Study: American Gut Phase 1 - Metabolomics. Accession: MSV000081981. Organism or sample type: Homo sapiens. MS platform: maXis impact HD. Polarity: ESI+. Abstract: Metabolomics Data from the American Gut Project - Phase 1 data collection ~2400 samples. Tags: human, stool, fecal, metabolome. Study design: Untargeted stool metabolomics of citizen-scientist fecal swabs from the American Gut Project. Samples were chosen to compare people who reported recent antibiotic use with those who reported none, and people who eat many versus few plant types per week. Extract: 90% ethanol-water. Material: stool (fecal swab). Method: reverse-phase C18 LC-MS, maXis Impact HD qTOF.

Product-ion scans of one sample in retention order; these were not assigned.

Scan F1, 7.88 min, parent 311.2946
* 83.079=10
* 95.086=7
* 139.107=8
* 192.071=7
* 211.108=6
* 211.171=9
* 268.294=8
* 270.279=12
* 309.150=6
* 309.288=11
* 311.291=100

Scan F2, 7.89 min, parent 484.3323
* 85.104=10
* 89.061=23
* 90.062=9
* 95.084=6
* 117.089=8
* 123.117=8
* 137.081=7
* 155.148=10
* 177.108=19
* 199.170=10
* 209.943=6
* 227.198=17
* 228.198=5
* 228.234=6
* 246.027=8
* 263.264=6
* 310.748=5
* 311.202=7
* 311.295=100
* 312.222=6
* 312.292=16
* 313.304=16
* 324.232=9
* 347.247=5
* 378.226=7
* 449.204=6
* 481.346=6

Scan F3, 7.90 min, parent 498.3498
* 87.045=4
* 89.059=29
* 133.085=23
* 134.090=3
* 155.100=5
* 177.112=15
* 178.117=4
* 311.295=100
* 312.299=27
* 313.302=4
* 495.323=49
* 495.826=39
* 496.327=15
* 498.347=9

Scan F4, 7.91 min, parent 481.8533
* 89.056=8
* 95.088=6
* 97.101=4
* 133.089=7
* 177.109=6
* 188.095=4
* 227.199=6
* 267.270=6
* 269.277=3
* 311.219=4
* 311.294=100
* 312.299=19
* 333.080=3
* 463.389=7
* 480.137=3
* 480.297=5

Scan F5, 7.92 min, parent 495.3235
* 87.044=4
* 89.059=25
* 124.079=4
* 133.085=29
* 177.113=12
* 221.140=4
* 311.295=100
* 312.298=20
* 313.303=3
* 495.324=86

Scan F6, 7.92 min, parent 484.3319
* 89.059=3
* 95.085=6
* 109.101=3
* 111.113=3
* 133.086=8
* 135.119=3
* 144.077=4
* 267.274=6
* 311.295=100
* 312.299=25
* 481.350=3

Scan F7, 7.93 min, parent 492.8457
* 89.059=21
* 133.086=25
* 164.107=3
* 171.136=3
* 177.112=13
* 267.271=4
* 297.278=8
* 311.295=100
* 312.298=15

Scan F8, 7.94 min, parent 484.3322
* 85.102=4
* 89.060=4
* 133.088=10
* 221.139=4
* 232.128=4
* 267.267=6
* 268.276=4
* 311.296=100
* 312.296=30
* 313.299=4
* 377.212=5

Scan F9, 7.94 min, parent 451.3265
* 89.059=26
* 95.087=4
* 97.101=4
* 98.984=6
* 109.101=3
* 133.087=39
* 155.098=3
* 171.138=11
* 177.113=12
* 178.117=5
* 227.200=7
* 265.162=4
* 267.266=5
* 311.294=100
* 312.299=20
* 313.305=8

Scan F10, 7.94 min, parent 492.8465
* 83.087=3
* 89.060=22
* 95.087=3
* 102.068=6
* 133.084=27
* 155.101=3
* 177.113=9
* 210.122=3
* 221.136=4
* 267.270=4
* 297.277=5
* 298.285=4
* 309.183=4
* 311.249=3
* 311.294=100
* 312.299=17

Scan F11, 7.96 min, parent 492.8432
* 89.059=15
* 131.071=4
* 133.085=21
* 177.113=16
* 267.263=5
* 297.279=4
* 311.296=100
* 312.299=25
* 351.698=3

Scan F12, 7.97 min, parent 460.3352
* 85.100=4
* 87.043=8
* 89.057=11
* 97.103=10
* 123.118=12
* 133.066=4
* 133.085=8
* 147.071=5
* 149.058=5
* 155.137=8
* 177.112=3
* 188.105=5
* 193.195=4
* 227.201=3
* 236.154=5
* 239.238=4
* 249.257=8
* 251.059=8
* 254.155=6
* 267.268=10
* 283.264=90
* 284.263=29
* 288.255=5
* 289.095=4
* 309.280=7
* 310.256=6
* 311.246=4
* 311.297=100
* 312.297=18
* 313.310=7
* 321.233=7
* 401.220=4
* 402.369=3
* 437.228=4
* 441.270=3
* 453.753=3

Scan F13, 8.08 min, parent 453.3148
* 93.072=6
* 95.086=7
* 98.986=17
* 144.083=6
* 152.142=6
* 217.976=5
* 259.150=6
* 282.285=6
* 292.271=5
* 311.288=5
* 399.252=5
* 409.741=8
* 433.352=4
* 435.354=5
* 451.396=4
* 453.321=100

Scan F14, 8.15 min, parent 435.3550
* 85.099=7
* 98.984=100
* 116.994=11
* 136.121=4
* 194.990=3
* 195.221=5
* 195.901=4
* 197.013=3
* 228.998=4
* 247.013=6
* 283.264=16
* 284.264=4
* 312.306=6
* 415.346=4
* 433.292=8
* 433.319=14

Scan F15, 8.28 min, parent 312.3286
* 83.085=9
* 95.089=7
* 165.954=6
* 229.198=5
* 239.153=12
* 255.137=7
* 270.277=10
* 271.280=5
* 293.208=6
* 312.326=100

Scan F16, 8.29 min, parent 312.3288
* 88.072=5
* 107.043=5
* 137.094=5
* 219.214=3
* 263.780=6
* 312.326=100

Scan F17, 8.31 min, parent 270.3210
* 159.093=100
* 228.238=59
* 233.145=59
* 254.934=50

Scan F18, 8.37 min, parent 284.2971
* 81.070=3
* 126.133=4
* 181.156=4
* 185.088=3
* 195.163=6
* 197.155=5
* 228.118=2
* 266.289=4
* 282.282=4
* 284.295=100

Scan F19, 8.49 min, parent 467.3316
* 89.057=8
* 125.140=12
* 131.070=6
* 183.209=5
* 191.165=6
* 227.200=21
* 256.869=10
* 271.263=6
* 329.845=5
* 407.232=5
* 422.358=6
* 429.117=9
* 441.337=4
* 464.370=6
* 465.329=8
* 467.332=100

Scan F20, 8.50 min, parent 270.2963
* 81.069=62
* 200.158=71
* 228.116=67
* 228.235=100
* 251.163=44
* 254.243=51

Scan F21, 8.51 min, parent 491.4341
* 87.045=3
* 89.058=3
* 98.982=3
* 133.089=11
* 227.201=3
* 232.014=4
* 239.151=6
* 311.294=100
* 312.292=20
* 435.250=3

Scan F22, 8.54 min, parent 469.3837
* 111.117=2
* 173.112=2
* 175.095=2
* 177.107=2
* 178.111=2
* 187.147=2
* 202.012=2
* 202.072=2
* 286.172=2
* 407.165=2
* 423.320=2
* 454.406=2
* 466.311=2
* 466.524=4
* 467.333=61
* 467.396=4
* 467.519=3
* 469.386=100

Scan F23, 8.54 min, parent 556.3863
* 86.056=10
* 87.064=7
* 101.058=6
* 111.079=10
* 118.097=10
* 124.087=7
* 157.122=12
* 173.128=6
* 175.131=20
* 177.111=5
* 203.128=10
* 227.202=15
* 228.209=7
* 244.154=6
* 255.232=7
* 269.218=11
* 279.304=6
* 281.272=8
* 283.269=6
* 311.302=6
* 319.193=7
* 333.759=7
* 391.227=6
* 394.100=6
* 403.063=7
* 437.313=6
* 465.369=6
* 468.115=6
* 515.713=8
* 535.515=7
* 553.348=13
* 553.408=19
* 553.503=16
* 554.353=6
* 554.407=12
* 556.393=100

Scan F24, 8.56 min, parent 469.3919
* 92.857=2
* 123.122=3
* 128.142=4
* 171.012=3
* 190.896=4
* 199.167=2
* 213.129=5
* 226.173=4
* 228.198=3
* 363.083=3
* 449.351=4
* 451.390=3
* 466.387=3
* 466.485=3
* 466.540=10
* 467.196=5
* 467.338=26
* 467.458=4
* 467.499=8
* 467.531=5
* 469.387=100

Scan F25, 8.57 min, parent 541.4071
* 81.071=2
* 87.044=9
* 95.046=3
* 97.099=3
* 99.077=2
* 117.098=5
* 133.084=5
* 136.073=3
* 141.162=3
* 142.026=6
* 149.106=3
* 158.116=2
* 200.133=4
* 222.214=3
* 235.182=3
* 243.051=2
* 255.228=2
* 281.226=3
* 282.298=3
* 283.264=11
* 307.258=3
* 311.292=5
* 328.981=3
* 411.840=3
* 436.775=3
* 454.309=2
* 460.405=2
* 496.457=2
* 503.420=2
* 521.528=2
* 538.465=2
* 538.529=7
* 539.237=3
* 539.398=8
* 539.563=3
* 541.405=100

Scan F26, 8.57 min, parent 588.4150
* 89.060=3
* 115.102=4
* 117.088=4
* 133.084=16
* 134.959=4
* 137.134=6
* 141.936=3
* 146.841=3
* 171.145=4
* 177.112=8
* 199.172=4
* 227.200=91
* 228.205=25
* 255.232=5
* 311.293=6
* 405.372=4
* 485.300=4
* 526.419=7
* 539.364=4
* 585.432=100
* 585.907=4
* 586.432=33

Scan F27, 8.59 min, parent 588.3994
* 83.086=3
* 87.043=10
* 89.043=4
* 95.085=4
* 99.082=4
* 117.093=8
* 124.079=4
* 131.073=4
* 133.085=10
* 177.114=5
* 199.164=7
* 227.200=100
* 228.198=17
* 233.172=5
* 255.234=5
* 265.163=3
* 279.184=3
* 303.172=4
* 309.167=3
* 309.204=6
* 310.316=4
* 311.296=13
* 323.224=4
* 324.217=5
* 333.191=4
* 339.333=5
* 345.221=4
* 427.284=4
* 465.323=3
* 467.373=5
* 487.297=4
* 558.018=3
* 585.436=75
* 585.903=7
* 586.057=4
* 586.431=28

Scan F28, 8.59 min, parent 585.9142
* 87.044=4
* 89.057=4
* 123.126=4
* 124.080=3
* 133.085=4
* 171.139=4
* 175.133=4
* 210.815=4
* 221.140=4
* 227.200=100
* 228.204=12
* 255.225=3
* 279.263=3
* 311.292=4
* 345.345=4
* 389.752=3
* 558.021=3
* 577.913=4
* 583.375=5
* 583.419=7

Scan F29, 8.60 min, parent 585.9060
* 85.103=4
* 115.110=4
* 121.091=5
* 133.085=4
* 183.180=6
* 199.169=13
* 227.202=100
* 228.205=13
* 229.201=7
* 255.234=9
* 256.237=5
* 273.167=4
* 304.732=4
* 341.198=5
* 349.268=4
* 404.727=4
* 405.376=5
* 442.209=4
* 473.318=4
* 477.235=4
* 488.818=5
* 555.394=4
* 582.356=5
* 582.398=8
* 582.887=7
* 583.224=4
* 583.419=6
* 583.530=4
* 583.888=5
* 585.911=29

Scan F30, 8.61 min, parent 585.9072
* 95.086=10
* 115.106=4
* 123.117=3
* 131.080=3
* 144.099=5
* 175.102=4
* 175.130=3
* 177.116=5
* 193.145=3
* 199.136=7
* 200.116=4
* 215.130=5
* 215.171=3
* 226.953=3
* 227.202=100
* 228.204=11
* 229.209=6
* 243.230=3
* 247.825=3
* 279.194=3
* 283.262=9
* 284.867=4
* 303.220=4
* 345.230=3
* 345.357=4
* 359.278=6
* 372.215=3
* 373.334=4
* 378.207=4
* 523.375=4
* 523.433=3
* 525.422=3
* 582.391=4
* 582.890=6
* 583.410=6
* 585.907=19

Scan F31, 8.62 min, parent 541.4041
* 82.072=4
* 87.043=5
* 89.058=8
* 109.102=4
* 117.060=6
* 133.081=4
* 142.029=5
* 165.137=5
* 171.126=3
* 174.112=4
* 187.097=3
* 197.142=4
* 199.125=5
* 227.195=25
* 228.206=9
* 254.280=4
* 256.258=5
* 282.252=8
* 282.280=6
* 283.275=9
* 290.290=4
* 299.305=4
* 311.291=6
* 345.260=5
* 365.168=5
* 372.107=4
* 415.250=4
* 419.374=3
* 504.534=4
* 536.583=4
* 538.464=4
* 538.533=8
* 538.570=5
* 539.549=4
* 539.591=4
* 541.404=100

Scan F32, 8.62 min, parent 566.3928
* 77.061=4
* 87.044=4
* 89.057=6
* 97.064=4
* 99.079=4
* 104.045=5
* 117.092=3
* 131.074=5
* 133.083=8
* 160.107=4
* 174.158=3
* 177.113=6
* 199.137=8
* 199.168=3
* 227.200=100
* 228.206=33
* 241.196=5
* 255.234=5
* 261.133=3
* 282.283=8
* 283.264=9
* 291.209=4
* 309.264=4
* 311.292=5
* 311.347=4
* 312.297=4
* 327.338=4
* 402.287=3
* 418.320=3
* 552.201=3
* 563.357=3
* 563.402=3
* 564.393=10

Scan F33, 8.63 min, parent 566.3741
* 99.078=3
* 115.084=3
* 117.091=4
* 175.141=3
* 183.170=5
* 199.169=8
* 227.201=100
* 228.205=22
* 255.226=5
* 281.295=5
* 282.282=6
* 283.268=4
* 284.289=3
* 301.714=4
* 309.280=6
* 311.293=3
* 312.302=4
* 563.379=4
* 563.900=4
* 564.329=3
* 564.409=6
* 566.377=51

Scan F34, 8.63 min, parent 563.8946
* 81.034=4
* 81.070=5
* 83.085=7
* 89.058=10
* 131.070=10
* 171.137=5
* 177.117=9
* 183.172=5
* 199.164=13
* 227.200=100
* 228.201=20
* 255.230=9
* 257.174=5
* 263.237=7
* 279.226=5
* 282.277=20
* 310.311=15
* 311.297=7
* 312.306=5
* 327.336=8
* 348.279=6
* 407.307=5
* 470.351=5
* 505.339=5
* 515.321=6
* 518.200=4
* 544.840=4
* 549.280=5
* 560.390=7
* 560.449=4
* 561.346=17
* 562.354=10

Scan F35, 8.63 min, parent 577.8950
* 81.069=5
* 86.060=4
* 87.041=5
* 94.078=5
* 100.082=4
* 109.092=4
* 117.091=19
* 159.116=4
* 174.117=5
* 175.131=13
* 199.167=10
* 206.141=7
* 227.200=82
* 228.203=17
* 229.207=6
* 255.233=6
* 256.234=6
* 259.173=4
* 267.163=4
* 283.270=4
* 298.213=5
* 319.285=4
* 323.213=4
* 324.230=7
* 336.268=6
* 339.199=4
* 339.327=100
* 340.335=30
* 359.274=5
* 377.203=5
* 409.254=4
* 541.387=4
* 575.330=6
* 575.369=18
* 575.416=7
* 575.481=4

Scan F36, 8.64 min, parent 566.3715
* 133.086=9
* 177.113=6
* 199.166=5
* 227.200=100
* 228.203=18
* 255.243=5
* 268.203=3
* 282.279=7
* 283.280=5
* 310.311=8
* 311.296=4
* 530.590=4
* 563.895=5
* 564.398=5
* 566.373=90

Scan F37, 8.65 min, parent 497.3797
* 87.046=6
* 89.060=6
* 98.980=15
* 101.062=7
* 111.118=4
* 117.089=7
* 141.128=3
* 171.015=5
* 177.162=4
* 249.157=4
* 249.254=5
* 265.153=3
* 319.294=5
* 319.346=7
* 378.340=4
* 422.192=5
* 433.745=4
* 435.359=3
* 437.253=6
* 441.841=5
* 458.355=3
* 489.049=4
* 494.049=4
* 494.212=6
* 494.562=23
* 495.247=4
* 495.328=4
* 495.396=5
* 495.527=4
* 495.566=17
* 497.378=100

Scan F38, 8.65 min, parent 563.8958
* 89.060=8
* 133.091=3
* 199.172=7
* 227.201=100
* 228.204=18
* 255.237=6
* 282.277=11
* 283.264=11
* 299.031=3
* 299.309=8
* 310.307=12
* 311.296=3
* 376.235=3
* 515.316=5
* 561.323=17
* 561.365=5
* 562.329=11

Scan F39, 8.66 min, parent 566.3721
* 117.060=2
* 117.090=4
* 133.086=5
* 163.153=2
* 201.081=2
* 227.141=2
* 227.200=41
* 228.204=9
* 230.913=2
* 247.244=2
* 255.246=6
* 281.294=3
* 282.281=17
* 283.283=4
* 284.275=2
* 299.299=4
* 300.299=2
* 304.171=5
* 309.328=3
* 310.313=11
* 311.311=5
* 312.299=4
* 323.291=4
* 399.246=2
* 469.357=3
* 534.535=2
* 552.148=2
* 555.879=4
* 562.984=2
* 563.372=4
* 563.893=7
* 564.391=7
* 566.372=100

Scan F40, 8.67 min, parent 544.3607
* 81.029=4
* 87.043=4
* 89.057=6
* 90.971=4
* 117.092=7
* 133.086=11
* 137.008=3
* 157.119=3
* 162.111=3
* 163.146=5
* 175.131=3
* 177.116=4
* 183.179=7
* 185.113=5
* 199.166=5
* 206.194=4
* 227.134=3
* 227.200=100
* 228.209=20
* 233.068=4
* 274.805=5
* 276.238=3
* 277.179=3
* 291.234=3
* 313.168=7
* 353.315=3
* 359.261=3
* 441.834=3
* 467.296=3
* 519.553=4
* 541.352=3
* 541.393=6
* 542.238=3
* 542.370=5
* 544.364=80
